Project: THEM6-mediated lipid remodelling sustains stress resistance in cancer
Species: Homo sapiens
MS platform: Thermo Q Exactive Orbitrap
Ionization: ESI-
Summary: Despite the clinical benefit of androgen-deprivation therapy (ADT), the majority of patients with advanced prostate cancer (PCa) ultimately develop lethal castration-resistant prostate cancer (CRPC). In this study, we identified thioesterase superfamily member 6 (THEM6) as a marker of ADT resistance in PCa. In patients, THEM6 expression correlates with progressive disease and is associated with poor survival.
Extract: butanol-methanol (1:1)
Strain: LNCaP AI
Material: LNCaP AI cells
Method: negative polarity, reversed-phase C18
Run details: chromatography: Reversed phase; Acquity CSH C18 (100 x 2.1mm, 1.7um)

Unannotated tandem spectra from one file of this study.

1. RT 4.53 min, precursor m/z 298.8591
very strong (>60%)	101.9644, 222.7598, 298.8616

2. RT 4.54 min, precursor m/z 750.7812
very strong (>60%)	456.8457
strong (25-60%)	420.8250
medium (5-25%)	96.9699, 198.1410, 216.9280, 313.3398, 318.8810, 402.8091, 438.8337, 592.9575

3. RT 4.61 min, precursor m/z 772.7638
very strong (>60%)	442.8041, 460.8155, 478.8293
strong (25-60%)	69.0141, 176.1898, 339.3625, 424.8008

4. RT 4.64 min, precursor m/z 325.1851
very strong (>60%)	325.1845
weak (<5%)	123.0369, 181.8304, 183.0120

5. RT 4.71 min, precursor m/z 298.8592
very strong (>60%)	50.5394, 50.7120, 52.6668, 59.0575, 65.0669, 69.6365, 79.4791, 162.4363, 201.3793, 207.5065, 216.6874

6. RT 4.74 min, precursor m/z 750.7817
very strong (>60%)	420.8259, 456.8476
strong (25-60%)	96.9698, 438.8362
medium (5-25%)	66.9231, 70.1020, 75.9300, 176.9365, 194.9464, 216.9285, 518.2464, 656.0985

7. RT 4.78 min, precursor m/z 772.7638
very strong (>60%)	442.8084, 478.8240
strong (25-60%)	96.9696, 135.8601, 198.9171, 460.8160, 547.5596
medium (5-25%)	56.9530, 75.9507, 225.8286

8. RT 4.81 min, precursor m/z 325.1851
very strong (>60%)	325.1846
weak (<5%)	62.0931, 103.0846, 121.8445, 152.9976

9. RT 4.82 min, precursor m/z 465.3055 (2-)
very strong (>60%)	465.3047
medium (5-25%)	96.9599, 238.5062, 253.3102, 346.6455, 510.5372, 709.3486
weak (<5%)	113.3727, 116.5881, 140.6527, 158.7887, 235.4098, 309.1400

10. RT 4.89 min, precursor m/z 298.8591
very strong (>60%)	91.3240
strong (25-60%)	53.5891, 53.6599, 54.8620, 58.3051, 58.4357, 58.5529, 62.2656, 65.8617, 115.6023, 119.7386, 133.9566, 161.6711, 207.6600, 277.6757

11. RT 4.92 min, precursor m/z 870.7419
very strong (>60%)	478.8265
strong (25-60%)	194.9468, 246.3098, 460.8212, 462.9780, 784.5753, 832.2184

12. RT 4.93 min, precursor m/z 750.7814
very strong (>60%)	456.8456
strong (25-60%)	96.9698, 420.8247, 438.8348
medium (5-25%)	62.9687, 71.8863, 176.9375, 194.9460, 216.9280, 218.1005, 402.8127, 616.7574, 676.1384

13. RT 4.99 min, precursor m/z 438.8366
very strong (>60%)	96.9695
medium (5-25%)	300.8685, 318.8760, 430.4348

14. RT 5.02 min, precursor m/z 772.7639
very strong (>60%)	442.8072
strong (25-60%)	96.9698, 194.9465, 392.3495, 424.7971, 460.8189, 522.7733, 576.8064
medium (5-25%)	54.9934, 114.1412, 122.9412, 402.1418

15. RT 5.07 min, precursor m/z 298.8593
very strong (>60%)	91.3248
strong (25-60%)	59.6745, 79.2766, 93.2437

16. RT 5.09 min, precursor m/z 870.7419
very strong (>60%)	460.8174
strong (25-60%)	89.9176, 96.9695, 176.9356, 181.9298, 461.4696, 651.8388, 699.9261, 702.8878, 704.3029

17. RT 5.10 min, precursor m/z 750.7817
very strong (>60%)	456.8462
strong (25-60%)	194.9469, 420.8248, 438.8361
medium (5-25%)	96.9694, 176.9363, 187.9755, 318.8759, 358.1005

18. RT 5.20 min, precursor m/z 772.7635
very strong (>60%)	442.8075
strong (25-60%)	460.8161, 478.8272
medium (5-25%)	76.0652, 96.9696, 194.9805, 270.0095, 731.6675

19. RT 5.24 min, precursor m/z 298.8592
very strong (>60%)	55.8095, 63.8008, 78.6634, 117.3767, 140.1880, 174.9384

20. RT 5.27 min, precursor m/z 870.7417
very strong (>60%)	96.9700, 460.8200, 478.8272, 576.8051
strong (25-60%)	75.8900, 77.0906, 225.0008, 511.1019, 806.0419, 826.6189

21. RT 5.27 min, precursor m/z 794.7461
very strong (>60%)	96.9697, 100.8759, 142.0895, 227.1590, 264.1696, 304.1642, 320.9904, 347.2314, 498.3994, 526.7480, 529.5195, 562.7687, 589.8772, 606.2336

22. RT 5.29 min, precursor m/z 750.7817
very strong (>60%)	420.8267, 456.8466
strong (25-60%)	96.9694, 194.9466, 438.8357
medium (5-25%)	74.9884, 89.0958, 176.9361, 503.2782, 512.3853

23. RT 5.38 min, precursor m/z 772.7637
very strong (>60%)	442.8080, 460.8184
strong (25-60%)	96.9699, 176.9364, 350.4319, 424.7953, 478.8251
medium (5-25%)	53.9715, 108.0843, 143.0073, 157.2065

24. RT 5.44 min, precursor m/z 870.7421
very strong (>60%)	442.8073, 478.8289
strong (25-60%)	107.8993, 194.9471, 717.1928

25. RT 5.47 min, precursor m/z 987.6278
very strong (>60%)	533.2728, 969.6063
medium (5-25%)	78.0893, 83.0136, 96.9697, 144.1535, 176.9352, 205.1596, 274.1687, 488.8084, 491.2667, 636.5071, 751.4457, 757.4711, 927.9383

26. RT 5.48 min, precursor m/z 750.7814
very strong (>60%)	438.8344, 456.8474
strong (25-60%)	96.9700, 216.9284, 420.8247
medium (5-25%)	67.9938, 78.9588, 86.0159, 132.9027, 136.0245, 176.9358, 194.9466, 229.9727, 238.9408, 318.8773, 402.8165, 484.2797, 745.1724

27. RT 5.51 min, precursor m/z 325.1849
very strong (>60%)	325.1847
weak (<5%)	91.3168, 183.0113, 240.8947

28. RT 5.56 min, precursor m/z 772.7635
very strong (>60%)	442.8080, 478.8275
strong (25-60%)	96.9695, 460.8185, 461.7346, 708.7221
medium (5-25%)	70.9947, 92.0042, 106.0665, 171.9821, 187.0791, 319.0949, 330.4118, 412.3044, 484.8871

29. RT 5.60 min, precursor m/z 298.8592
very strong (>60%)	53.5150, 57.7532, 62.2260, 65.7763, 90.5344, 95.4554, 165.9541, 174.5264, 203.7015

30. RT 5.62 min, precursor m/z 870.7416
very strong (>60%)	478.8287
strong (25-60%)	96.9691, 426.7474, 442.8055, 656.1074, 712.8008, 836.3233
medium (5-25%)	153.9159
